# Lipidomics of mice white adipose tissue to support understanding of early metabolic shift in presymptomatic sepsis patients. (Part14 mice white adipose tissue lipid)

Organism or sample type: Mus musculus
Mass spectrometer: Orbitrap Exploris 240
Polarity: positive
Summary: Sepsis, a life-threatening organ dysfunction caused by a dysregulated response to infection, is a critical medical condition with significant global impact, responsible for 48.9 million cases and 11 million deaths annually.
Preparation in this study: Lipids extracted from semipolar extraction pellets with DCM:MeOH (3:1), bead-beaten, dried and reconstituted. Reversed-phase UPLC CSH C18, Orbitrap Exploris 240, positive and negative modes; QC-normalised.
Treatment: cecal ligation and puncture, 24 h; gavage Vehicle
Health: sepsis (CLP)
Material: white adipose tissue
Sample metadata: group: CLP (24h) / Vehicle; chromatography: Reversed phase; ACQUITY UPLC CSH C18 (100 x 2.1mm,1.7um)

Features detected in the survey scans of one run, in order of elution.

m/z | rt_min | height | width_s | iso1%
912.835 | 17.05 | 9.2e6 | 5 | 73
961.823 | 17.05 | 4.9e6 | 3 | 70
1006.880 | 17.05 | 2.5e6 | 3 | 73
808.775 | 17.05 | 2.5e6 | 3 | 60
1203.026 | 17.05 | 2.1e6 | 3 | -
977.792 | 17.05 | 2.0e6 | 3 | -
1099.967 | 17.05 | 1.6e6 | 5 | -
1008.894 | 17.06 | 9.2e6 | 5 | 65
1209.073 | 17.06 | 9.0e6 | 5 | -
1235.090 | 17.06 | 6.0e6 | 4 | 89
804.781 | 17.06 | 5.2e6 | 4 | 67
964.865 | 17.06 | 3.8e6 | 4 | -
866.815 | 17.06 | 2.8e6 | 6 | 58
1024.925 | 17.06 | 2.3e6 | 6 | -
870.754 | 17.06 | 2.3e6 | 11 | 61
1165.009 | 17.06 | 2.1e6 | 6 | -
1208.060 | 17.06 | 2.0e6 | 5 | -
1132.955 | 17.06 | 1.7e6 | 9 | -
1229.039 | 17.06 | 9.9e5 | 3 | -
873.773 | 17.07 | 7.1e6 | 33 | -
980.861 | 17.07 | 2.5e6 | 3 | -
1196.061 | 17.07 | 2.4e6 | 3 | -
300.145 | 17.07 | 7.6e5 | 9 | -
912.881 | 17.08 | 5.1e6 | 3 | 70
846.801 | 17.08 | 2.3e6 | 3 | -
978.926 | 17.08 | 1.7e6 | 3 | -
861.767 | 17.08 | 9.7e5 | 4 | -
897.781 | 17.09 | 4.4e6 | 8 | -
939.776 | 17.09 | 2.4e6 | 5 | 59
841.761 | 17.09 | 2.1e6 | 6 | 69
589.555 | 17.09 | 1.9e6 | 7 | -
563.540 | 17.11 | 5.7e6 | 4 | 44
820.784 | 17.11 | 2.4e6 | 4 | -
229.715 | 17.11 | 7.7e5 | 5 | -
923.803 | 17.12 | 8.1e6 | 7 | 74
866.856 | 17.12 | 4.0e6 | 4 | 46
537.524 | 17.12 | 3.7e6 | 5 | 44
1034.911 | 17.12 | 1.3e6 | 11 | -
913.759 | 17.12 | 1.1e6 | 5 | -
917.874 | 17.13 | 2.4e6 | 6 | -
965.792 | 17.13 | 1.5e6 | 5 | 86
1035.914 | 17.13 | 1.4e6 | 6 | -
591.570 | 17.13 | 1.0e6 | 4 | -
949.820 | 17.14 | 4.5e6 | 7 | 84
867.777 | 17.14 | 2.8e6 | 7 | 54
1052.957 | 17.14 | 2.5e6 | 4 | -
847.758 | 17.14 | 1.3e6 | 21 | -
776.232 | 17.14 | 7.2e5 | 3 | -
848.768 | 17.15 | 7.4e6 | 9 | 74
927.820 | 17.15 | 3.4e6 | 5 | -
1114.994 | 17.15 | 2.0e6 | 11 | -
990.881 | 17.16 | 3.8e6 | 3 | 77
1183.981 | 17.16 | 2.9e6 | 5 | 80
1131.950 | 17.16 | 2.2e6 | 6 | -
975.839 | 17.16 | 1.8e6 | 4 | -
792.780 | 17.16 | 1.5e6 | 5 | -
1173.941 | 17.16 | 1.1e6 | 3 | -
818.795 | 17.17 | 4.7e6 | 6 | 66
1157.965 | 17.17 | 4.1e6 | 5 | 80
926.892 | 17.17 | 3.6e6 | 4 | 75
1221.070 | 17.17 | 1.7e6 | 10 | 82
897.835 | 17.17 | 1.1e6 | 3 | -
970.830 | 17.17 | 7.9e5 | 4 | -
938.859 | 17.18 | 8.5e6 | 3 | 68
1210.076 | 17.18 | 7.4e6 | 5 | -
879.744 | 17.18 | 1.4e6 | 5 | -
702.214 | 17.18 | 1.1e6 | 9 | -
1205.040 | 17.20 | 2.6e6 | 5 | 85
1020.933 | 17.20 | 2.3e6 | 3 | 103
994.918 | 17.20 | 2.1e6 | 4 | 55
233.470 | 17.21 | 9.0e5 | 5 | -
482.405 | 17.21 | 7.8e5 | 7 | -
953.792 | 17.22 | 4.3e6 | 7 | 57
233.220 | 17.22 | 1.6e6 | 5 | -
1044.972 | 17.22 | 1.3e6 | 7 | -
371.101 | 17.22 | 7.9e5 | 25 | -
1102.996 | 17.23 | 7.8e6 | 7 | 64
1193.041 | 17.23 | 3.8e6 | 5 | 84
1141.008 | 17.23 | 3.4e6 | 11 | 87
605.551 | 17.23 | 2.3e6 | 5 | -
850.823 | 17.23 | 2.0e6 | 5 | 61
633.581 | 17.23 | 1.9e6 | 6 | -
1115.998 | 17.23 | 1.4e6 | 11 | -
911.805 | 17.24 | 6.4e6 | 5 | 63
1167.027 | 17.24 | 4.9e6 | 9 | 70
950.899 | 17.24 | 4.0e6 | 7 | -
233.212 | 17.24 | 1.3e6 | 5 | -
1018.960 | 17.25 | 2.6e6 | 7 | -
959.780 | 17.25 | 2.3e6 | 6 | -
876.842 | 17.25 | 2.0e6 | 6 | -
239.723 | 17.25 | 1.2e6 | 7 | -
1156.114 | 17.25 | 1.1e6 | 7 | -
1155.945 | 17.25 | 1.0e6 | 5 | -
239.974 | 17.25 | 7.3e5 | 6 | -
938.820 | 17.26 | 6.5e6 | 5 | 35
1186.076 | 17.26 | 6.3e6 | 7 | -
1237.104 | 17.26 | 5.9e6 | 7 | 98
1066.972 | 17.26 | 5.4e6 | 5 | 65
1207.054 | 17.26 | 4.6e6 | 9 | 87
1187.001 | 17.26 | 3.0e6 | 9 | -
